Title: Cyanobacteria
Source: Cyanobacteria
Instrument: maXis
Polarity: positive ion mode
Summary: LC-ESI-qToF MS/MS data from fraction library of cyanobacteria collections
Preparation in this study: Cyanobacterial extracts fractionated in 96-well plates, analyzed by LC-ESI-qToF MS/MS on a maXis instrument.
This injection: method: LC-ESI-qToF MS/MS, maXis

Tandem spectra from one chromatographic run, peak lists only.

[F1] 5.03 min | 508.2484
164.106	100
506.340	47
415.752	43
506.263	36
429.782	36
430.260	33
252.130	30
165.106	28
168.096	28
500.317	27
505.264	27
376.241	27
167.037	24
456.265	24
93.069	23
438.283	23
274.143	22
491.284	22
505.756	22
307.225	22
156.106	21
166.077	20
454.751	20
350.195	20
489.803	20
479.214	19
281.217	19
337.145	19
356.177	19
235.141	19
446.224	19
166.131	18
334.689	18
416.262	18
222.074	18
259.129	18

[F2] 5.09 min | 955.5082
281.186	100
267.171	81
505.297	76
658.364	71
459.294	52
334.183	46
298.207	45
303.173	45
162.090	42
185.127	40
346.219	40
451.289	40
941.552	40
356.217	40
630.398	38
498.289	36
843.499	35
942.568	35
497.295	34
769.202	32
716.417	31
463.128	28
469.292	28
937.582	28
544.309	28
338.208	27
144.104	27
134.098	26
460.294	26
190.091	25
374.197	25
412.278	25
469.331	25
610.393	25
452.296	25
227.136	24

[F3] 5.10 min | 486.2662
376.209	100
164.108	31
348.178	28
452.299	24
279.151	21
478.274	21
340.176	21
444.263	20
171.114	19
227.140	18
352.223	18
233.107	17
337.694	17
429.773	17
414.772	17
135.115	16
154.082	16
419.279	16
254.122	16
386.238	16
386.363	16
121.042	15
281.190	15
402.898	15
358.196	15
370.239	15
404.242	14
433.762	14
68.098	14
109.100	14
228.128	14
341.169	14
122.070	14
415.260	14
365.131	13
470.295	13

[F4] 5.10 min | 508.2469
415.752	100
164.109	95
267.190	64
166.084	51
274.145	51
500.300	49
455.259	47
333.182	40
376.316	39
267.170	39
454.753	39
393.766	37
380.207	36
433.756	36
257.147	34
135.080	34
227.140	34
155.160	33
346.222	33
424.284	33
222.074	32
407.201	32
506.343	32
386.258	32
455.753	31
137.058	31
482.792	31
364.223	30
320.676	29
387.190	29
329.230	29
434.762	29
501.340	29
281.183	28
320.192	28
437.737	28

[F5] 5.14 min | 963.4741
942.566	100
960.608	70
281.187	59
497.764	59
491.262	53
233.134	52
497.308	51
439.291	46
283.179	44
494.256	44
652.706	42
158.013	37
490.268	37
492.290	37
525.132	37
581.296	37
267.167	36
860.669	36
879.481	36
143.121	35
943.609	34
959.694	34
961.131	34
836.497	34
244.136	33
498.267	33
828.214	33
935.543	33
958.581	33
961.476	33
299.078	32
519.285	32
520.275	32
611.790	32
660.393	32
943.522	31

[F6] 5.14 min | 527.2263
499.258	100
525.282	91
151.079	90
262.138	90
488.175	87
356.673	82
334.158	79
524.298	77
119.088	75
274.141	75
406.200	75
497.277	75
327.211	74
342.253	74
276.137	73
367.149	73
502.758	73
204.111	69
294.120	69
413.175	68
433.154	68
121.075	66
306.096	66
440.238	66
243.062	65
299.206	65
333.663	65
373.666	65
506.180	65
509.252	65
366.125	64
387.193	64
334.655	62
360.131	62
485.230	62
502.267	62

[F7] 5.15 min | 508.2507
415.755	100
505.783	93
500.304	87
505.262	84
416.253	72
393.758	63
468.781	59
440.747	56
454.752	54
506.344	54
267.190	53
433.748	49
164.109	48
500.793	45
345.232	45
491.284	45
455.762	43
338.214	42
489.299	42
440.775	40
441.260	40
334.241	39
121.066	37
505.384	37
227.140	37
402.759	37
222.110	36
398.224	36
436.780	36
142.090	35
302.688	35
436.272	35
499.307	34
204.759	33
333.703	33
409.249	33

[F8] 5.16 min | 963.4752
664.367	100
491.257	84
672.396	84
350.046	74
289.175	70
355.239	70
100.111	65
746.719	65
171.117	64
315.256	64
413.956	64
479.262	64
268.177	62
281.187	62
244.143	61
298.222	61
429.097	61
877.025	60
755.076	58
520.279	57
930.557	57
930.733	57
185.131	56
794.374	56
326.194	55
919.550	55
923.856	55
943.651	55
398.264	53
497.319	53
595.489	53
644.407	53
903.326	53
418.233	52
896.463	52
960.583	52

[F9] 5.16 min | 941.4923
267.168	100
644.362	86
171.113	73
281.186	71
455.291	59
659.378	52
828.481	50
374.209	48
346.207	46
626.353	43
143.121	41
645.360	38
298.212	37
398.265	35
245.191	35
483.275	33
505.306	33
299.200	32
437.281	31
186.130	31
492.279	31
166.118	30
258.146	30
386.239	29
433.260	29
319.161	28
134.097	27
451.285	27
432.257	26
517.319	26
562.810	25
810.478	25
323.200	25
339.226	25
459.302	25
641.204	25

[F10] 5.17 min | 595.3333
533.382	100
534.391	50
551.388	43
319.192	34
551.437	28
552.386	24
393.268	23
375.244	21
337.207	21
320.188	20
535.397	20
291.193	18
514.230	18
525.766	17
376.265	16
509.178	16
522.792	16
160.035	16
519.780	16
283.102	15
240.007	15
497.237	15
356.129	14
472.211	14
537.450	14
503.365	14
569.770	14
525.347	13
309.216	13
394.707	13
593.369	13
405.291	13
569.736	13
290.193	12
482.159	12
480.179	12

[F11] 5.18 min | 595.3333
533.381	100
534.386	40
551.389	26
319.187	21
593.390	11
552.400	10
375.243	9
553.408	8
337.205	7
393.258	7
338.201	6
320.196	6
535.391	6
291.192	6
507.333	6
309.195	6
409.254	5
363.253	5
500.784	5
326.040	5
573.280	5
574.863	5
223.132	4
525.279	4
394.268	4
464.131	4
570.245	4
210.152	4
222.179	4
289.173	4
515.358	4
588.234	4
589.272	4
193.068	4
381.196	4
478.462	4

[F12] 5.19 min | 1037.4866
999.585	100
1035.627	76
519.790	75
536.362	70
680.350	66
1007.604	66
165.132	63
650.137	63
940.445	63
519.275	62
664.378	62
979.569	61
729.192	59
776.238	59
558.251	58
1019.667	58
1024.606	56
1035.582	55
526.753	54
595.368	54
597.428	54
993.509	54
133.143	52
639.337	52
651.670	52
800.307	52
964.545	52
994.558	52
530.242	51
734.445	51
963.545	51
679.346	39
1033.599	39

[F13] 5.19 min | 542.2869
524.322	100
167.147	31
525.323	27
302.158	18
526.325	13
506.322	9
534.286	8
391.827	8
292.224	8
186.083	7
205.195	7
319.676	7
521.256	7
435.310	6
467.738	6
354.190	6
526.223	6
282.216	6
300.149	6
507.785	6
539.269	6
507.312	5
521.129	5
320.221	5
419.781	5
114.060	5
283.160	5
293.241	5
299.202	5
420.189	5
434.360	5
352.145	5
223.170	5
303.162	5
498.481	5
244.130	4

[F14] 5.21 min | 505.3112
123.079	100
323.258	84
157.102	61
309.167	52
444.344	50
500.309	50
443.351	48
121.066	45
215.179	45
141.132	43
502.290	43
279.143	41
326.165	41
374.224	41
159.116	40
303.228	40
335.229	40
425.337	40
213.182	39
329.244	39
124.119	38
461.369	38
171.117	38
201.134	38
302.200	38
211.208	37
332.672	37
408.333	37
501.813	37
197.155	36
168.111	36
316.688	36
352.881	36
501.291	36
148.129	35
165.110	35

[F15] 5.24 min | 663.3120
595.380	100
596.388	67
533.385	22
534.384	21
550.365	16
597.388	16
533.289	14
535.393	12
551.386	12
519.778	11
241.050	10
398.713	10
107.969	10
213.055	10
357.142	10
648.307	10
133.100	9
511.315	9
615.966	9
593.268	9
435.318	8
490.275	8
519.272	8
598.398	8
611.324	8
375.254	8
578.949	8
235.101	8
437.351	8
595.490	8
175.074	7
323.122	7
502.241	7
313.175	7
319.194	7
391.213	7

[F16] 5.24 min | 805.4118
519.280	100
519.785	39
520.286	27
803.432	13
520.783	12
802.440	7
689.367	6
572.223	5
391.212	5
371.056	4
484.237	4
521.282	4
203.148	4
519.881	4
531.292	4
519.522	4
521.785	4
517.965	4
690.381	3
239.124	3
520.021	3
525.131	3
518.924	3
523.293	3
637.392	3
511.302	3
522.288	3
631.303	3
535.299	3
719.730	3
799.019	3
760.900	3
805.409	3
519.411	3
595.382	2

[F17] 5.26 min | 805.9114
519.282	100
519.787	95
520.285	30
520.786	15
521.272	8
802.436	8
595.374	7
520.036	6
518.793	6
585.320	6
511.789	6
522.796	5
519.667	5
512.793	5
368.719	4
433.238	4
243.941	4
803.483	4
594.336	4
617.356	4
518.671	4
523.390	4
513.275	3
340.187	3
497.767	3
484.877	3
526.170	3
523.781	3
595.273	3
522.288	3
327.238	3
510.272	3
597.318	3
765.188	3
783.435	3
385.263	3

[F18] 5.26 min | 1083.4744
1021.593	100
1037.548	57
1022.603	33
951.485	22
952.484	22
1038.566	22
1043.580	17
1081.638	14
1020.575	12
592.373	11
969.482	11
1038.741	9
968.472	9
838.413	9
597.397	9
924.549	9
1044.606	9
1039.579	8
270.987	8
519.279	8
561.369	8
884.464	8
533.309	8
920.542	8
554.784	8
867.483	8
980.506	8
701.351	7
838.140	7
888.519	7
519.800	7
683.312	7
1026.613	7
1083.476	7
700.354	7
924.474	7

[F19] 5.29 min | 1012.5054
999.612	100
519.282	79
1000.614	42
418.231	42
281.188	34
519.786	31
298.211	29
267.171	25
263.141	21
1009.594	15
1008.581	14
333.180	14
220.099	13
592.369	13
511.293	11
227.141	11
164.107	11
497.332	10
451.286	10
489.309	10
512.290	9
1001.618	9
702.409	9
667.443	8
422.267	8
235.141	8
370.239	8
299.211	8
554.354	7
398.229	7
362.209	6
412.276	6
192.101	6
887.517	6
338.201	6
498.332	6

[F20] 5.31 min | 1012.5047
999.614	100
519.284	56
1000.614	45
418.231	26
519.782	26
267.171	24
281.187	22
370.229	20
298.212	19
263.139	17
164.107	16
554.351	15
333.178	13
1001.618	12
1008.568	12
235.144	10
592.368	10
512.298	10
451.294	9
511.298	9
227.140	8
192.100	8
299.203	8
419.243	8
520.278	8
422.271	7
274.145	7
703.416	7
497.333	7
549.322	6
412.283	6
982.580	6
981.599	6
282.188	6
667.436	6
489.307	6

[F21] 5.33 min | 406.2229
292.186	100
138.054	23
250.146	19
251.169	17
128.073	16
150.967	16
143.122	16
112.046	15
193.082	14
280.161	14
129.075	13
404.248	13
315.348	12
111.044	12
293.190	12
252.156	11
331.205	11
372.315	11
135.998	11
158.184	11
246.177	11
251.142	11
317.688	11
350.263	10
266.174	10

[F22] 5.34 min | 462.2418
330.205	100
331.205	56
349.215	51
139.062	42
173.101	42
262.958	42
452.284	42
309.154	39
155.077	37
209.075	36
419.280	36
259.116	35
346.194	35
317.068	33
194.103	32
335.261	31
175.056	31
445.284	31
233.153	30
308.140	29
194.075	28
402.692	28
209.098	28
444.280	25
460.266	24

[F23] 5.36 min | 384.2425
230.140	100
252.196	55
231.142	31
224.203	28
366.262	24
253.199	13
155.144	10
116.071	9
225.208	9
270.207	7
354.854	5
325.258	5
118.075	4
230.188	4
165.161	4
230.095	4
252.241	4
212.130	4
232.146	4
252.151	4
365.258	4
381.282	4
134.061	4
186.059	4
309.263	4
367.270	3
144.114	3
247.174	3
324.246	3
382.242	3
368.276	3
254.193	3

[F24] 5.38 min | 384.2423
230.139	100
252.197	57
224.201	53
231.141	26
366.264	20
253.199	14
116.071	12
225.202	10
367.266	6
230.192	5
270.199	5
232.146	4
117.072	4
175.157	3
324.254	3
368.278	3
142.088	3
220.197	3
127.150	3
368.112	3
365.076	3
254.208	2
230.023	2
155.168	2
212.128	2
321.141	2
109.103	2
200.131	2
341.075	2
365.308	2
255.205	2
325.215	2

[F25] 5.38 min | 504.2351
164.107	100
430.768	72
430.269	66
500.805	64
165.112	58
501.310	54
282.190	50
228.142	46
100.110	43
171.112	39
281.185	39
298.212	37
227.137	35
333.182	34
431.272	31
415.762	30
143.117	29
274.144	27
292.207	26
501.812	26
429.769	23
405.759	23
314.167	22
335.224	22
371.240	22
405.268	21
497.291	20
334.726	20
492.296	20
217.153	18
144.122	17
239.146	17
445.284	16
370.238	16
416.254	16
223.064	15

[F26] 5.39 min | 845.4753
462.282	100
406.256	38
463.286	30
330.204	9
407.264	9
308.142	9
519.290	8
292.196	7
408.256	6
444.280	6
464.291	5
309.165	5
535.259	4
252.113	4
324.156	4
551.270	4
452.158	4
316.222	4
406.166	4
336.954	4
194.067	3
307.139	3
464.243	3
348.222	3
406.194	3
438.251	3
440.307	3
248.989	3
445.263	3
605.153	3
275.143	3
368.177	3
462.997	3
350.882	3
385.290	3
630.455	3

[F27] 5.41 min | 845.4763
462.284	100
406.256	74
463.287	39
407.259	12
445.270	7
330.202	7
408.267	6
348.209	6
464.286	6
292.189	5
444.268	5
331.202	5
219.875	4
315.200	3
406.137	3
330.246	3
308.145	3
176.135	3
428.266	3
462.367	3
460.256	3
461.483	3
385.286	3
438.942	3
348.092	3
406.182	3
520.281	3
326.953	3
349.213	3
386.267	3
427.258	2
422.342	2
464.745	2
423.289	2
497.246	2

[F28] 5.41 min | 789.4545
406.255	100
407.259	21
408.262	12
292.189	7
187.110	3
553.254	3
293.197	3
336.279	2
409.271	2
231.150	2
381.177	2
404.248	2
484.268	2
405.236	2
476.120	2
511.834	2
568.286	2

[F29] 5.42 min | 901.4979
462.283	100
463.285	45
519.279	13
348.209	10
330.198	8
308.149	7
462.350	6
520.290	6
331.215	5
464.285	5
444.269	5
519.772	5
424.298	3
558.342	3
497.292	3
342.105	3
489.272	3
521.802	3
528.779	3
264.088	3
406.246	3
661.296	3
825.265	3
420.259	3
309.165	3
514.258	3
519.038	3
252.116	3
463.370	3
405.745	3
444.348	3
445.286	3
467.172	3
288.174	2
554.301	2
783.752	2

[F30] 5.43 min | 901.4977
462.281	100
463.284	41
464.286	11
444.272	9
308.146	9
519.284	8
465.286	6
520.296	6
441.298	5
520.798	5
519.793	5
348.211	4
462.197	4
742.942	3
155.072	3
421.251	3
424.315	3
710.936	3
244.153	3
331.204	3
486.280	3
194.082	3
309.140	3
349.232	3
463.931	3
330.201	3
498.300	3
382.398	2
388.719	2
439.217	2
823.374	2
166.164	2
188.064	2
209.081	2
422.301	2
461.402	2
